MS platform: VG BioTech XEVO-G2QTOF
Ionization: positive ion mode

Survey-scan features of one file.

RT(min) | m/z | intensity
10.98 | 282.275 | 4.0e2
10.98 | 505.334 | 3.4e2
10.98 | 281.189 | 3.4e2
10.98 | 417.273 | 5.2e2
10.98 | 583.417 | 4.6e2
10.98 | 416.278 | 3.7e2
10.98 | 207.136 | 3.5e2
10.99 | 221.151 | 6.9e2
10.99 | 509.398 | 5.9e2
10.99 | 587.417 | 5.8e2
10.99 | 249.150 | 4.1e2
10.99 | 672.427 | 3.8e2
10.99 | 634.419 | 9.1e2
10.99 | 509.404 | 7.2e2
10.99 | 190.958 | 6.9e2
10.99 | 632.407 | 6.0e2
10.99 | 289.182 | 4.7e2
10.99 | 571.459 | 4.1e2
10.99 | 588.406 | 3.7e2
10.99 | 598.497 | 3.4e2
10.99 | 646.420 | 9.2e2
10.99 | 299.198 | 9.0e2
10.99 | 579.373 | 3.9e2
10.99 | 407.292 | 6.4e2
10.99 | 382.242 | 4.7e2
10.99 | 573.387 | 3.6e2
10.99 | 634.431 | 3.5e2
10.99 | 315.197 | 8.7e2
10.99 | 511.439 | 7.8e2
10.99 | 417.278 | 7.3e2
10.99 | 460.316 | 6.5e2
10.99 | 671.371 | 6.4e2
10.99 | 125.060 | 5.8e2
10.99 | 338.343 | 5.1e2
10.99 | 333.299 | 5.0e2
10.99 | 365.245 | 4.9e2
10.99 | 237.147 | 4.2e2
10.99 | 280.264 | 4.2e2
11.00 | 383.259 | 7.0e2
11.00 | 407.257 | 5.8e2
